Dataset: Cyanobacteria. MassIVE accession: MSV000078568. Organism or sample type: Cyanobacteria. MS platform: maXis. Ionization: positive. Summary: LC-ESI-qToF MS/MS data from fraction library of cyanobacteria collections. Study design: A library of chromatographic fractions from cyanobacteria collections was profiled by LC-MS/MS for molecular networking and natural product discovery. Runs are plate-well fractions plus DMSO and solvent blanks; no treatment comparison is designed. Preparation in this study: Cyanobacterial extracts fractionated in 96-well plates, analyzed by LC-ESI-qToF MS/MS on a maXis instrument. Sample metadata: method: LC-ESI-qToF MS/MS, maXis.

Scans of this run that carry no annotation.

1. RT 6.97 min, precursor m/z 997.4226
# m/e,Abundance
429.260,1000
430.263,275
509.186,261
511.184,242
510.187,82
431.262,81
369.237,58
512.187,56
370.243,22

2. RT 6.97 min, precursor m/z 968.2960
# m/e,Abundance
429.260,1000
430.265,255
509.188,254
482.062,209
511.189,192
480.058,169
484.061,159
444.083,127
446.081,83
510.191,73
448.074,65
445.090,59
369.239,55
486.061,53
483.078,51
370.239,49
512.187,45
479.065,42
431.261,32
447.089,28
485.075,28
297.142,26
512.267,25
476.842,23
218.000,22
965.421,22
312.243,21

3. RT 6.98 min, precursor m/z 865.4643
# m/e,Abundance
377.227,1000
379.240,272
378.238,141
381.256,101
380.242,96
429.256,95
511.180,80
379.287,65
369.233,63
260.210,55
277.219,55
365.270,55
509.199,54
465.875,53
582.314,53
232.136,51
679.307,51
297.218,50
376.259,50
377.084,49
134.015,48
443.084,48
279.157,47
372.902,47
387.191,47
408.210,47
739.356,47
446.034,46

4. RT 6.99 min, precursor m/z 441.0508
# m/e,Abundance
439.036,1000
405.055,361
403.059,349
406.059,177
407.051,170
439.312,170
161.132,131
363.128,120
301.219,111
404.065,89
211.004,87
363.247,87
361.229,85
390.068,83
346.081,82
438.288,82
352.665,79
379.131,79
132.092,76
203.140,75
245.193,75
405.144,72
185.131,69
343.234,69
414.167,69
134.821,68
197.135,68
229.162,68

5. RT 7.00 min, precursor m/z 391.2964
# m/e,Abundance
311.255,1000
389.257,577
347.253,379
348.090,345
109.070,322
263.121,288
356.172,277
108.053,271
302.135,271
338.664,271
173.130,266
179.067,260
189.087,260
226.917,260
319.075,260
329.244,260
149.131,254
175.126,254
219.095,249
225.172,249
238.013,249
297.122,243
312.262,243
347.122,243
201.157,237
162.971,232
237.133,232
274.142,226

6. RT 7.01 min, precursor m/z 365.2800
# m/e,Abundance
286.318,1000
319.225,816
363.305,816
363.247,805
171.127,759
306.126,632
149.100,609
269.252,609
123.087,598
255.083,598
95.053,586
161.131,586
237.185,575
238.189,563
273.089,563
343.693,552
147.115,540
177.086,529
139.111,517
337.226,517
144.054,506
185.120,506
232.106,506
289.220,506
305.241,506
301.220,494
321.237,494
227.175,483

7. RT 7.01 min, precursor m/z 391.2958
# m/e,Abundance
311.254,1000
389.256,482
157.108,461
336.169,454
237.124,433
174.037,426
335.154,419
168.100,411
131.087,404
322.240,383
222.048,376
279.175,376
337.139,376
372.142,376
105.072,369
266.171,369
330.958,362
201.123,355
265.078,348
124.121,341
358.174,341
155.083,333
312.258,333
129.067,319
304.238,319
352.243,319
221.129,312
269.235,312

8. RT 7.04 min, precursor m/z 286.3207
# m/e,Abundance
284.330,1000
268.298,564
249.057,479
123.994,325
232.034,287
152.949,282
187.143,282
185.126,277
192.035,277
231.038,277
201.075,271
201.027,266
213.043,266
227.073,255
222.047,250
230.070,245
256.898,245
273.092,245
133.100,239
184.001,239
165.076,234
234.983,229
178.218,218
187.176,218
190.070,218
98.972,213
127.105,213
240.039,213

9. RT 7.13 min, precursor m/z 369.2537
# m/e,Abundance
329.200,1000
366.268,778
367.272,500
307.205,492
151.035,476
161.131,445
239.163,445
305.354,429
279.205,421
276.150,413
221.159,405
325.280,405
350.166,405
143.102,397
263.118,397
263.292,397
330.113,397
187.070,389
325.219,381
353.238,381
153.057,373
163.093,373
221.085,373
300.156,373
333.196,373
137.098,365
163.110,365
194.098,365

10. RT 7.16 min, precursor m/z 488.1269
# m/e,Abundance
486.111,1000
450.133,446
452.132,252
454.128,129
451.138,116
414.157,76
453.131,74
416.152,63
418.160,30
418.035,28
450.980,25
420.037,25
419.035,25
455.129,25
155.105,20

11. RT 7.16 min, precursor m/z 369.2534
# m/e,Abundance
193.068,1000
170.108,875
230.109,861
306.855,806
149.126,792
366.261,764
329.071,750
157.010,722
165.133,708
253.224,708
293.207,708
345.359,681
353.260,681
282.296,667
197.141,653
227.052,653
147.123,639
331.121,639
209.130,611
336.065,611
239.099,597
239.123,597
324.362,597
333.225,597
214.943,583
324.316,583
135.114,569
333.044,569

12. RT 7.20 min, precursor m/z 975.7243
# m/e,Abundance
499.340,1000
500.343,312
481.326,308
488.104,248
439.280,192
421.274,152
363.251,145
352.733,130
175.081,118
243.138,111
507.329,111
251.154,109
437.264,100
498.847,100
670.354,100
422.267,96
606.277,96
498.901,94
245.222,92
370.298,92
358.701,91
217.199,89
321.244,89
377.251,89
194.087,87
357.003,85
509.182,85
837.482,85

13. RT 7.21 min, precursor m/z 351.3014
# m/e,Abundance
277.216,1000
305.246,654
207.134,391
229.175,323
349.180,241
165.131,202
147.125,197
241.191,181
278.230,178
306.248,176
182.059,168
327.261,168
283.216,150
93.072,144
263.208,142
237.077,136
314.258,136
199.134,134
119.083,131
169.118,131
123.087,129
137.128,129
221.155,129
275.096,129
53.906,126
109.098,126
131.092,126
149.129,126

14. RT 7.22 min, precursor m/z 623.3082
# m/e,Abundance
561.251,1000
562.253,553
563.263,350
564.276,252
513.218,168
619.431,152
517.265,139
427.245,131
533.251,131
327.204,119
577.268,117
397.750,113
473.226,113
139.078,111
430.931,107
532.230,107
213.114,102
287.202,102
507.189,102
518.275,102
329.659,100
158.963,98
163.876,98
621.126,98
328.158,96
367.201,96
240.066,94
488.225,94

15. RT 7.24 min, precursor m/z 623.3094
# m/e,Abundance
561.248,1000
562.254,473
533.252,281
546.273,224
563.258,193
517.256,158
573.250,150
620.433,148
564.267,111
518.265,108
500.260,106
373.179,103
473.194,103
362.105,88
121.099,85
198.094,85
427.760,85
445.169,85
123.085,83
153.015,83
267.237,83
574.243,83
621.351,80
242.195,78
409.230,78
516.216,78
307.904,77
370.293,77

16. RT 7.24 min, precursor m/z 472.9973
# m/e,Abundance
437.003,1000
435.004,849
411.245,675
470.982,646
351.227,441
438.998,428
435.998,379
186.140,198
438.010,194
352.237,140
412.248,138
165.089,127
369.050,125
444.127,122
376.659,118
157.103,116
353.761,116
396.232,116
395.159,114
179.035,111
379.027,111
407.141,111
432.702,111
471.131,111
337.186,109
371.006,109
93.067,107
192.993,105

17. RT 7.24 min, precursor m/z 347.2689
# m/e,Abundance
345.237,1000
267.227,331
285.172,240
119.088,196
161.131,196
161.091,186
275.069,186
307.225,182
237.142,176
306.143,176
133.105,169
223.054,169
301.220,166
237.850,162
191.024,159
288.033,159
164.144,155
166.044,155
298.056,155
331.255,152
231.070,145
277.210,138
109.097,135
233.193,135
249.181,135
263.092,135
217.193,132
149.135,128

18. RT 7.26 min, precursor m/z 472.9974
# m/e,Abundance
437.001,1000
470.981,656
435.005,580
438.998,354
438.008,165
436.009,133
411.250,115
440.004,63
471.270,60
440.998,51
412.246,49
351.228,48
398.018,48
392.285,44
397.021,41
247.017,32
352.234,31
391.283,29
454.993,28
403.019,27
269.223,25
400.010,24
455.340,24
381.195,24
373.267,23
250.056,22
418.982,21
399.019,21

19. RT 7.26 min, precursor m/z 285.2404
# m/e,Abundance
283.211,1000
125.099,850
209.000,763
209.029,725
249.007,713
252.097,713
155.080,688
217.008,675
220.012,675
235.120,675
265.267,675
198.111,663
234.123,650
143.104,638
230.021,625
199.017,613
109.097,600
165.076,600
247.007,600
226.015,588
207.997,575
231.031,575
148.997,563
206.198,563
208.023,550
212.113,550
227.010,550
162.976,537

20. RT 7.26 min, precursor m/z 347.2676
# m/e,Abundance
345.240,1000
345.164,429
267.231,371
331.260,366
165.137,348
104.893,331
217.178,326
131.087,314
182.105,303
191.153,303
329.255,303
119.083,297
199.014,291
95.049,286
235.166,280
107.071,274
111.896,274
157.107,274
195.092,274
129.035,269
144.084,269
258.195,269
118.975,251
241.199,251
299.199,240
308.268,240
229.165,234
149.135,229

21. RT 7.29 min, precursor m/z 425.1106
# m/e,Abundance
387.119,1000
389.119,676
390.117,211
388.125,167
391.111,127
423.260,109
281.176,95
174.132,88
139.986,81
408.355,74
371.251,73
386.156,71
227.142,69
281.056,68
197.070,65
202.132,65
305.246,65
352.123,65
357.172,65
289.067,64
268.207,62
347.144,62
229.075,61
370.117,61
353.125,60
198.136,59
291.162,57
346.173,57

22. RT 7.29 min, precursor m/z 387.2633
# m/e,Abundance
311.257,1000
277.215,977
305.244,832
369.138,725
285.138,687
347.261,633
385.241,542
323.256,511
310.112,489
364.149,489
369.238,489
116.032,481
123.122,458
340.248,450
312.259,443
368.805,427
351.294,420
212.012,404
227.101,404
107.050,397
283.109,397
250.161,389
273.134,389
370.129,389
267.992,382
146.103,374
190.106,374
332.092,374

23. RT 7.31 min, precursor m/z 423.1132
# m/e,Abundance
387.122,1000
389.119,507
388.124,155
390.120,83
391.115,35

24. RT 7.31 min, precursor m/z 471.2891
# m/e,Abundance
411.246,1000
391.280,486
437.003,483
412.255,410
351.227,322
435.009,235
438.998,232
411.292,195
231.176,181
150.031,170
297.146,167
403.104,167
230.901,164
355.268,158
400.256,155
440.989,155
257.237,150
433.083,147
344.232,144
158.104,141
191.019,141
94.070,136
141.945,136
159.117,136
265.182,136
437.081,136
109.105,133
207.028,133

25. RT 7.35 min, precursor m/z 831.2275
# m/e,Abundance
389.118,1000
425.094,725
427.092,594
387.121,499
391.116,419
390.121,315
388.124,252
426.097,224
423.097,192
428.095,158
392.116,98
424.099,66
829.200,65
429.090,60
827.198,55
828.200,42
430.092,32
167.045,23

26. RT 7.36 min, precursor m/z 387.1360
# m/e,Abundance
135.115,1000
352.287,725
311.254,711
367.125,651
245.119,550
384.116,550
307.227,543
220.103,530
324.290,517
256.088,483
385.109,483
347.232,443
385.245,443
369.231,429
380.850,423
129.067,409
208.135,403
371.234,396
115.040,389
297.283,389
365.172,389
221.920,382
257.086,382
291.128,382
253.040,376
306.251,376
205.114,369
191.072,362

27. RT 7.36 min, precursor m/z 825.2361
# m/e,Abundance
387.120,1000
423.097,597
425.095,542
389.117,492
388.123,182
427.092,136
424.099,116
426.097,92
390.119,91
391.116,67
428.093,22
823.206,20

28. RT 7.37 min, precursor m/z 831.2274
# m/e,Abundance
389.116,1000
425.093,633
427.091,609
387.120,521
391.114,345
426.098,270
390.120,226
423.098,193
428.093,177
388.123,170
429.089,118
392.115,101
829.194,83
424.098,63
828.206,55
430.089,42
345.096,25
827.198,25
368.232,23

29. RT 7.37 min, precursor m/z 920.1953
# m/e,Abundance
387.118,1000
389.117,664
423.096,641
425.093,503
518.051,233
520.052,220
390.122,209
426.096,203
388.122,196
484.078,196
427.089,192
424.097,181
391.120,136
521.055,132
446.109,128
448.102,113
516.019,112
480.055,108
482.075,102
519.061,97
481.041,84
523.307,84
789.989,83
486.072,80
523.046,77
522.048,74
679.245,74
871.179,74

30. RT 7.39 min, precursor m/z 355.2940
# m/e,Abundance
324.288,1000
165.128,246
307.224,220
338.343,209
335.261,188
289.219,173
119.080,147
267.170,144
331.306,144
233.150,141
295.988,136
167.074,133
237.906,131
151.116,128
232.076,123
349.235,123
220.931,118
312.089,118
225.202,113
275.212,113
348.655,113
132.094,110
109.099,107
169.126,107
280.228,107
167.038,105
193.012,105
239.166,105

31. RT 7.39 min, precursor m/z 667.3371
# m/e,Abundance
579.262,1000
307.238,845
263.125,787
191.142,777
624.296,767
464.221,728
665.429,728
101.016,719
593.272,689
547.221,680
427.083,660
564.217,612
341.652,602
652.281,582
191.109,573
260.118,534
133.103,515
122.060,505
651.299,505
181.102,485
267.162,485
317.179,476
409.224,476
598.350,476
189.130,456
510.908,456
612.103,456
366.150,447

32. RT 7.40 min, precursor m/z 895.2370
# m/e,Abundance
387.120,1000
425.095,718
389.118,667
423.095,651
388.123,441
427.090,260
424.105,175
495.091,124
390.122,107
493.102,96
448.089,88
444.105,81
466.160,73
426.096,65
391.113,53
101.920,51
492.224,51
424.905,50
460.133,49
494.089,47
182.971,46
528.050,46
829.432,46
387.702,45
428.249,45
416.759,44
471.106,44
391.051,43

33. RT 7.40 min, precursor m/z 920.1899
# m/e,Abundance
389.114,1000
387.120,820
425.094,598
423.100,573
444.098,423
518.058,364
480.040,343
457.294,339
426.113,335
455.043,305
109.066,293
523.313,284
397.080,260
481.059,260
388.123,255
377.262,243
282.089,230
226.949,226
427.237,226
497.084,222
309.093,213
917.518,213
401.112,209
486.087,209
917.572,209
451.220,205
656.528,201
221.070,197

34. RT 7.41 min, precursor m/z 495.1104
# m/e,Abundance
493.094,1000
444.101,514
233.043,412
446.099,389
468.040,380
457.114,335
466.042,297
470.050,247
139.028,237
461.108,229
282.104,225
250.074,204
175.006,200
141.028,181
135.080,173
140.032,173
168.054,164
68.893,148
459.108,148
159.094,146
305.065,144
433.224,144
448.095,144
103.058,141
457.075,139
343.039,135
447.200,135
439.007,133

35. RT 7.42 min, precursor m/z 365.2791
# m/e,Abundance
235.128,1000
236.136,209
363.254,159
347.257,156
250.148,110
157.101,108
335.124,108
119.088,106
305.162,106
286.317,104
225.032,103
309.111,97
175.147,95
227.130,95
203.013,93
362.241,90
107.044,88
141.128,88
362.685,88
272.728,84
150.078,82
201.044,82
249.111,82
324.293,82
333.672,82
334.065,82
181.083,81
267.229,81

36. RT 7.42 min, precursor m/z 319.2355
# m/e,Abundance
301.217,1000
317.209,634
275.203,530
256.124,485
228.061,470
203.010,462
213.091,440
214.092,403
268.152,403
165.071,395
176.086,395
131.087,388
175.106,388
223.113,388
256.012,388
122.109,380
137.021,380
241.217,380
257.106,380
170.124,373
220.150,373
197.977,366
171.083,358
280.150,358
235.127,351
296.714,343
317.116,343
121.103,336

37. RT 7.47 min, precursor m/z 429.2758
# m/e,Abundance
270.051,1000
427.239,771
358.246,723
105.069,687
103.073,627
113.013,627
182.108,627
144.061,614
303.160,603
288.135,590
321.066,578
337.307,578
151.116,566
158.956,566
408.288,566
367.267,554
128.061,542
226.952,542
427.337,542
133.059,530
167.111,530
337.183,530
415.274,530
165.053,518
386.343,518
133.103,506
231.134,506
237.002,506

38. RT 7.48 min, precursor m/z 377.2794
# m/e,Abundance
250.141,1000
375.255,149
362.266,144
311.254,124
334.227,118
251.145,100
157.096,78
217.093,67
191.148,57
220.136,54
162.101,53
95.083,52
238.140,52
349.057,51
167.062,50
169.100,49
161.090,48
335.161,48
337.245,47
175.110,46
196.114,46
267.231,46
304.183,46
156.950,45
208.104,45
248.211,45
375.166,45
134.096,44

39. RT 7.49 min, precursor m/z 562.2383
# m/e,Abundance
205.121,1000
275.182,354
206.126,326
182.079,320
105.068,303
371.244,303
507.329,297
486.095,286
257.147,274
433.232,274
530.426,274
181.100,269
235.118,269
335.103,269
554.028,269
233.032,263
275.123,257
407.145,257
435.231,257
245.108,251
405.837,251
196.038,246
382.087,246
484.078,246
486.062,240
541.952,240
164.101,234
242.967,234

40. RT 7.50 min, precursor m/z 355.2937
# m/e,Abundance
353.211,1000
324.290,700
353.301,652
139.010,259
123.114,222
137.095,200
305.333,193
165.127,185
335.197,181
280.240,174
123.076,170
279.238,170
95.081,167
147.118,167
164.111,167
202.140,167
267.159,167
295.280,167
197.020,163
220.024,163
267.218,163
273.886,163
340.285,163
296.300,159
125.095,156
288.925,156
289.230,156
109.097,152

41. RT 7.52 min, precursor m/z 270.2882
# m/e,Abundance
229.215,1000
230.218,302
211.202,257
193.037,152
133.098,149
267.172,136
248.238,130
175.071,100
213.170,96
202.041,91
232.843,91
268.159,90
147.077,88
245.225,88
109.102,87
194.029,83
184.045,82
231.215,79
247.224,79
141.122,77
161.129,77
200.195,77
152.946,75
153.126,75
173.159,75
194.114,75
199.113,75
267.921,75

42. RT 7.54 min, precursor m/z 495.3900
# m/e,Abundance
267.161,1000
464.026,323
362.791,257
285.171,253
268.171,238
371.303,199
303.181,182
362.332,118
230.216,117
229.216,114
371.796,114
363.301,112
362.867,109
287.182,100
362.285,96
382.799,95
493.304,95
256.095,89
267.706,87
206.078,84
268.106,82
367.736,82
141.025,81
349.250,81
375.073,81
153.067,79
247.236,79
493.220,79

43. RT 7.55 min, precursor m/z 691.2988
# m/e,Abundance
273.177,1000
689.451,355
689.407,303
687.452,296
441.047,201
617.237,192
688.440,186
618.243,168
309.130,166
341.205,163
662.262,163
687.414,163
430.180,157
689.293,144
221.117,141
169.097,137
688.431,133
443.050,132
616.229,130
529.221,128
392.177,126
557.223,122
577.326,122
441.323,119
599.228,119
445.050,117
190.098,115
235.127,115

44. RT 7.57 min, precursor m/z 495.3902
# m/e,Abundance
267.162,1000
285.171,771
371.298,362
362.295,290
303.182,284
362.796,212
268.165,202
229.216,169
266.195,148
462.037,147
291.190,137
464.036,134
493.061,118
257.192,111
284.715,110
286.173,101
380.310,96
148.992,90
180.099,89
159.054,86
371.798,84
392.245,82
112.909,81
173.038,81
371.927,81
248.188,79
249.919,79
331.114,79

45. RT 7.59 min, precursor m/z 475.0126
# m/e,Abundance
439.019,1000
437.019,512
441.017,512
438.026,302
472.992,257
440.016,208
267.164,157
229.214,123
442.016,118
257.193,102
362.389,101
248.186,100
249.074,94
424.499,93
371.301,89
380.305,88
409.260,86
247.074,81
473.323,75
446.113,68
367.679,67
128.061,66
226.111,65
323.123,65
329.089,65
443.013,65
250.082,63
201.024,61

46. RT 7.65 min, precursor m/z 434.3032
# m/e,Abundance
410.122,1000
408.124,650
139.031,578
131.083,500
432.098,450
382.042,389
401.034,367
209.082,355
141.044,328
113.018,311
411.125,300
105.069,289
150.058,289
305.124,283
354.690,278
406.254,278
299.084,272
400.044,272
208.046,261
297.088,261
116.071,255
323.255,255
124.994,250
155.001,250
273.175,250
306.071,250
254.197,244
337.011,244

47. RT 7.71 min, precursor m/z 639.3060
# m/e,Abundance
562.295,1000
579.253,930
637.363,587
620.286,497
621.297,433
563.293,423
534.275,408
593.279,378
492.217,373
637.307,368
637.175,353
317.203,338
561.287,323
544.265,318
581.278,313
580.253,299
299.112,293
551.216,284
401.136,274
628.245,274
262.151,264
315.102,264
394.112,264
463.243,264
433.243,259
542.226,259
545.276,259
145.097,254

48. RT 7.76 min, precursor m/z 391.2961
# m/e,Abundance
389.263,1000
369.238,150
263.161,135
389.173,117
387.252,111
234.160,106
371.298,106
303.185,105
123.125,103
143.102,100
117.998,91
208.178,90
190.057,86
195.086,83
115.962,82
266.190,82
286.804,82
289.172,82
374.861,82
222.033,80
231.091,80
113.095,79
145.061,79
206.131,79
388.272,79
175.068,77
280.266,77
307.151,77

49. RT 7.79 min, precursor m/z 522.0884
# m/e,Abundance
486.092,1000
484.095,834
488.087,629
448.118,337
520.070,287
450.114,261
487.095,244
485.097,173
451.107,107
452.116,105
489.093,94
147.113,86
490.083,81
126.059,77
276.991,77
390.265,77
449.117,77
485.980,77
93.065,76
462.163,76
477.221,74
222.142,72
279.155,72
343.210,70
422.226,69
309.710,67
423.056,67
130.028,66

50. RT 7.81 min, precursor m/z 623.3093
# m/e,Abundance
561.247,1000
562.253,510
563.261,196
371.189,142
564.263,80
311.190,67
487.255,62
522.061,62
518.258,61
524.072,58
535.267,54
533.253,53
573.252,50
517.260,50
534.260,49
293.175,49
581.277,47
547.260,46
621.395,45
621.440,44
515.229,42
486.083,41
546.260,41
565.281,40
488.236,40
608.265,40
605.268,38
299.244,37

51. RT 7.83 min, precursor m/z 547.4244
# m/e,Abundance
293.178,1000
311.187,640
294.181,159
312.191,157
490.274,84
545.360,83
293.088,81
182.162,78
318.226,73
226.956,71
222.107,69
256.235,69
255.090,68
233.160,65
245.091,64
295.115,64
216.118,62
269.183,62
379.194,61
420.208,60
162.002,59
182.044,59
244.085,57
322.086,57
478.370,57
510.405,57
512.105,57
156.093,56
